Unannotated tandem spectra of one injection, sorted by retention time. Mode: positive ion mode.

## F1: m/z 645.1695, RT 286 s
strong (>30%): 114.036 160.045 168.960 169.963 170.095 170.956 185.067 191.105 217.048 240.042 242.036 262.168 263.908 377.162 394.089 445.245 572.127 583.966

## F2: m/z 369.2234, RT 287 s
strong (>30%): 167.086
medium (5-30%): 151.055 152.062 153.064 165.071 166.076 168.085
weak (<5%): 86.895 113.040 117.081 118.904 139.853 142.020 155.822 163.049 221.153 261.955 311.215

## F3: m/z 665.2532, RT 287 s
strong (>30%): 227.114 265.134 395.195 396.204 663.247
medium (5-30%): 90.061 151.088 181.052 240.033 252.122 290.124 333.091 363.170 393.179 394.191 593.244 595.246 626.272

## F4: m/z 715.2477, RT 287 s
strong (>30%): 188.069 283.085
medium (5-30%): 115.020 145.057 160.076 163.029 181.050 189.076 206.109 208.100 209.076 212.073 226.177 250.109 267.226 280.963 411.174 472.145

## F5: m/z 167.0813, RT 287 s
strong (>30%): 115.144 120.081 152.066 165.064 165.086
medium (5-30%): 115.056 120.935 123.023 127.045 128.058 151.060 153.175

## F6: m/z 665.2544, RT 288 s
strong (>30%): 395.197 396.199
medium (5-30%): 181.047 227.120 228.119 252.125 265.133 266.139 363.169 364.175 365.181 380.173 393.178 397.195 593.252
weak (<5%): 251.112 561.234 577.225

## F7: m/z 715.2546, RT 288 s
strong (>30%): 188.069 283.085
medium (5-30%): 106.066 117.059 133.059 150.133 160.076 168.964 181.050 189.071 211.060 284.094 292.233 295.098 461.035 522.196 693.264 715.261

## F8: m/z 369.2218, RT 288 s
strong (>30%): 167.086
medium (5-30%): 112.919 128.991 130.073 142.157 145.043 152.062 165.070 166.084 172.834 181.105 241.902 257.123 277.875 289.921 310.215 323.153 340.265

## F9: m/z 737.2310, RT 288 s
strong (>30%): 128.963 160.041 163.039 168.978 182.972 201.068 218.756 228.065 255.116 279.116 306.123 357.209 458.172 459.297 466.221 467.174 501.757 537.430

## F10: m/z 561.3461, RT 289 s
strong (>30%): 160.034 168.965 216.835 217.069 255.148 256.900 299.050 322.156 329.181 350.094 359.070 371.126 377.746 448.105 498.406 523.454 557.318 561.350

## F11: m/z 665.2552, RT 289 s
strong (>30%): 395.196 396.199
medium (5-30%): 181.050 227.118 265.133 363.171 364.171 593.249 594.252
weak (<5%): 97.065 228.121 251.117 348.141 349.149 365.184 380.171 397.198 649.238

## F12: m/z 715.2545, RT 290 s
strong (>30%): 181.050 188.070 211.061
medium (5-30%): 81.992 118.139 131.044 160.041 160.076 166.858 189.075 194.094 222.078 223.093 283.079 284.083 294.096 490.174 522.196

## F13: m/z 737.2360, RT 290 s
strong (>30%): 160.046 241.939 262.104 449.164 452.769 467.178 468.177 469.006 469.204 510.579 719.224
medium (5-30%): 114.039 136.073 391.139 451.829 468.207 480.158 501.138

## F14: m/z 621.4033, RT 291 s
strong (>30%): 173.067 240.035 298.813 323.203 366.809 384.433 384.839 446.287 447.271 450.857 457.431 482.196 483.732 487.341 501.031 541.323 553.598 563.353

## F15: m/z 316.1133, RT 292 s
strong (>30%): 96.954 115.038 122.049 128.007 145.050 147.119 156.011 168.079 196.083 203.102 207.027 210.088 230.031 231.043 245.001 247.071 260.056 278.021

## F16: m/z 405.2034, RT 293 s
strong (>30%): 183.062 184.062 203.066
medium (5-30%): 96.035 117.072 133.873 170.057 184.977 187.092 193.185 201.047 202.056 203.233 204.068 253.041 281.149 306.879 397.720

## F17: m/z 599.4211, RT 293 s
strong (>30%): 66.957 117.088 124.010 137.056 201.068 220.862 236.959 240.032 260.900 261.138 293.094 324.019 327.911 344.127 346.120 360.221 474.838 551.226

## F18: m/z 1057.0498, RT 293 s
strong (>30%): 136.074 241.060 244.114 333.122 413.279 532.831 627.757 690.902 692.672 714.688 721.771 760.319 816.845 848.559 910.878 943.975 945.001 1012.577

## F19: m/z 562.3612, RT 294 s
strong (>30%): 123.117 131.839 160.043 195.165 219.172 305.048 362.269 562.367
medium (5-30%): 132.952 188.077 220.187 259.173 266.141 277.139 307.211 329.134 363.271 388.294

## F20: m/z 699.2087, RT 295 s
strong (>30%): 106.064 114.015 114.039 127.083 150.060 160.041 161.044 208.104 279.114 333.090 398.186 483.154 542.161
medium (5-30%): 214.067 324.005 410.206 565.770 591.532

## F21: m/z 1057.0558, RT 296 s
strong (>30%): 113.107 136.072 163.942 166.159 240.042 300.022 315.096 316.108 347.003 398.197 503.752 656.249 681.918 783.210 793.095 944.939 944.993 1041.324

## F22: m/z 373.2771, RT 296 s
strong (>30%): 106.947 107.050 120.085 123.138 129.976 140.902 159.119 165.035 177.118 183.106 202.150 223.146 242.940 258.117 305.257 306.248 317.224 319.108

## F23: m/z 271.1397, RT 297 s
strong (>30%): 95.049 147.115 159.021 168.971 244.114
medium (5-30%): 91.059 106.074 109.057 112.989 155.003 155.070 163.039 167.991 170.960 171.114 182.108 186.940 196.109

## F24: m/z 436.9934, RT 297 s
strong (>30%): 180.986 182.985
medium (5-30%): 115.153 145.010 164.179 181.990 188.913 204.031 229.165 233.151 242.884 263.048 271.030 289.040 301.851 309.088 335.185 352.134

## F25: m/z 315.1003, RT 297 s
strong (>30%): 106.061 135.084 149.057 155.087 156.095 159.022 160.026 162.937 180.084 181.084 182.103 192.922 229.008 229.114 254.243 260.064 262.068 300.087

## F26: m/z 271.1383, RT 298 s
strong (>30%): 95.049 120.952 123.921 132.095 133.096 147.110 159.017 160.112 168.962 169.084 170.958 181.108 185.126 187.092 199.044 214.042 215.100 259.134

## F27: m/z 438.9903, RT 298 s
strong (>30%): 180.986
medium (5-30%): 131.989 132.837 146.016 150.811 154.931 181.989 182.984 183.987 194.149 195.997 234.055 254.068 255.015 257.012 327.104 352.078 437.017

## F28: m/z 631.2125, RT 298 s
strong (>30%): 181.048 301.133 302.143 329.132 333.124 361.148
medium (5-30%): 110.040 130.094 153.048 159.058 174.095 207.875 285.128 308.912 348.896 389.114 436.078 519.223

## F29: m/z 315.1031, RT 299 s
strong (>30%): 107.044 119.084 126.015 133.062 145.103 148.120 171.028 202.094 209.100 214.074 215.047 217.031 231.085 234.197 235.936 258.075 260.059 313.236

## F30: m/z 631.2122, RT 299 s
strong (>30%): 181.049 301.130 302.141 361.154 362.160
medium (5-30%): 153.056 160.077 182.054 209.082 238.090 300.131 301.171 312.104 316.123 329.126 331.149 332.132 347.131

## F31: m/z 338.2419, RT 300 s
strong (>30%): 105.066 111.030 130.066 132.081 133.087 135.025 149.043 166.078 179.082 180.888 192.072 202.099 203.914 208.123 208.982 209.117 238.161 320.238

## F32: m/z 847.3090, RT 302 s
strong (>30%): 159.076 160.044 174.092 181.050 182.054 200.104 236.125 243.956 333.152 369.112 397.211 398.216 526.231 581.770 612.073 679.903 686.250 847.319

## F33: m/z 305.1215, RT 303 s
strong (>30%): 91.051 158.073 197.072 214.078 223.131
medium (5-30%): 76.079 126.049 131.083 158.154 170.072 181.052 189.080 198.077 208.117 215.074 228.085 247.904 265.012

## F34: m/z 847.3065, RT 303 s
strong (>30%): 174.092 181.049 209.081 236.129 253.069 397.214
medium (5-30%): 175.092 184.075 192.097 214.106 215.124 224.122 254.087 336.149 365.176 398.214 686.251 687.263

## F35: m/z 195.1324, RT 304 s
strong (>30%): 134.060 150.053 151.062
medium (5-30%): 49.035 68.913 105.060 106.076 123.028 125.988 132.042 138.954 144.031 148.069 152.075 166.085 174.973 180.102 187.060

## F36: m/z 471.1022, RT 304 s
strong (>30%): 202.105 240.042 265.148 299.987 345.087 347.094 347.115 359.033 456.078 456.103 458.086
medium (5-30%): 212.133 235.103 281.938 285.103 321.113 329.080 395.196

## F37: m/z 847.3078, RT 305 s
strong (>30%): 174.092 181.050 397.212
medium (5-30%): 182.054 192.099 200.109 209.078 210.084 224.127 236.127 253.072 365.186 395.201 398.211 399.212 413.198 686.246 687.240

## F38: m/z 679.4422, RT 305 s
strong (>30%): 106.060 114.041 160.084 169.082 173.083 181.066 229.093 274.013 297.922 359.127 389.063 430.824 476.722 479.835 584.225 590.356 623.252 657.943

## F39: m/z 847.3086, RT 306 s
strong (>30%): 174.090 175.093 181.049 253.070 397.212
medium (5-30%): 182.055 188.106 192.102 209.079 224.127 236.129 254.076 336.162 365.186 398.210 674.245 686.245 687.246

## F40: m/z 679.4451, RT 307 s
strong (>30%): 123.089 132.972 158.965 160.044 219.097 242.044 279.127 334.194 337.890 383.092 401.975 431.812 438.171 496.129 536.499 547.206 552.863 648.973

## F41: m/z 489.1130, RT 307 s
strong (>30%): 445.063 447.069 489.120
medium (5-30%): 256.103 322.070 348.077 363.104 364.102 365.095 378.119 413.102 432.065 446.067 448.077 449.063 449.095 457.088 473.094

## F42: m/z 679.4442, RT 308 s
strong (>30%): 146.066 162.105 164.113 197.049 225.905 331.210 344.107 344.889 348.126 367.194 377.112 381.166 387.714 392.790 437.194 559.529 581.563 674.009

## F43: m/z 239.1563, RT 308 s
strong (>30%): 101.947 102.924 105.082 123.116 154.058 156.081 168.963 170.094 171.104 172.108 172.212 173.044 184.102 185.094 237.045
medium (5-30%): 98.959 170.116 210.100

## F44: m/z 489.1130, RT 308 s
strong (>30%): 306.066 322.083 323.085 334.072 337.079 346.091 348.087 363.101 411.083 420.072 445.493 446.060 447.065 448.085 451.051 457.078 459.080 461.071

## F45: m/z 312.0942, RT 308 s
strong (>30%): 168.965 170.962
medium (5-30%): 68.949 98.975 112.047 118.067 125.014 126.015 126.129 127.010 159.056 171.965 219.070 271.065 273.057 283.061 284.071 310.255

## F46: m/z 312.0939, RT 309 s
strong (>30%): 168.964 170.962
medium (5-30%): 92.009 101.947 112.142 123.910 125.014 126.130 159.055 169.076 171.965 196.115 210.120 219.071 233.914 251.123 271.053 273.056

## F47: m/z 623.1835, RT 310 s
strong (>30%): 168.965 170.964 240.038 242.036
medium (5-30%): 160.059 168.908 182.982 184.977 199.938 210.195 241.042 243.039 273.056 346.843 365.358 408.180 437.197 621.425

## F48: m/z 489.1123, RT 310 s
strong (>30%): 164.943 180.950 206.092 215.068 216.129 251.089 266.231 277.186 290.097 291.903 344.080 359.119 363.099 398.106 411.090 433.082 446.062 448.062

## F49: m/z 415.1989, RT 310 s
strong (>30%): 119.085
medium (5-30%): 64.967 91.055 102.090 107.083 117.068 120.088 132.076 135.084 167.146 184.886 190.020 223.084 238.143 289.047 377.178 389.119 413.226

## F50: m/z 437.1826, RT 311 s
strong (>30%): 123.120 144.026 154.092 163.082 163.108 168.094 185.118 227.139 233.123 241.175 303.119 343.132 346.243 372.692 377.131 390.073 397.372 420.044

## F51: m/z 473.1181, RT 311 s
strong (>30%): 395.105 429.065 431.079 432.082 433.079
medium (5-30%): 281.062 294.077 296.075 304.071 319.074 320.073 396.110 397.112 404.067 406.072 417.051 430.067 434.082

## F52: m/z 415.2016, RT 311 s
strong (>30%): 119.087
medium (5-30%): 54.041 79.902 80.892 82.010 91.056 92.958 107.086 115.053 120.088 133.061 135.082 151.054 152.985 171.964 202.119 274.947 355.260

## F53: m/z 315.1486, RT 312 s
strong (>30%): 112.112 119.965 158.126 168.967 169.967 170.962 171.967 184.976 195.010 243.041 260.063
medium (5-30%): 119.090 119.127 159.046 185.989 197.013 237.045 269.934

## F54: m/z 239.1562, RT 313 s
strong (>30%): 106.074 110.942 123.050 136.049 142.053 153.030 166.070 168.067 169.064 170.969 181.074 183.079 198.054 199.064 201.026 213.070 214.047 230.076

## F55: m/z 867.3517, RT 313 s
strong (>30%): 453.166 454.170
medium (5-30%): 135.007 169.973 240.042 246.158 333.089 345.136 351.141 419.485 438.194 451.313 452.968 453.093 455.165 574.167 584.794 630.103

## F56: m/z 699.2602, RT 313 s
strong (>30%): 181.048 506.205
medium (5-30%): 80.085 150.057 178.085 192.100 209.079 236.124 252.988 253.067 429.194 437.190 494.199 495.212 507.205 508.208 671.271 672.296

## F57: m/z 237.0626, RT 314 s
strong (>30%): 142.054 143.058 144.988 153.033 154.035 180.071 181.077 183.079 184.082 193.067 198.054 199.056 221.082 231.091

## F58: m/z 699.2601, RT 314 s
strong (>30%): 178.088 181.049 224.125 506.203 671.283
medium (5-30%): 148.072 160.040 169.087 179.099 203.940 222.112 437.204 447.473 494.201 507.201 508.192 675.286 699.268

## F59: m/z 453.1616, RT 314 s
strong (>30%): 133.984 136.086 166.987 182.899 256.084 266.312 294.084 299.140 347.262 370.037 395.095 398.102 409.120 410.127 411.138 412.137 413.131 414.352

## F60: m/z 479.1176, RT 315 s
strong (>30%): 433.065 434.080 435.077 476.129 477.125
medium (5-30%): 296.075 396.107 397.104 398.104 407.070 408.065 432.066 436.079
weak (<5%): 295.079 321.072 322.076 418.049 431.060

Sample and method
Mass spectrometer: maXis
Dose: 10 µM
Run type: standard
Extract: methanol
Project: NIH Pharmacologically Active Library
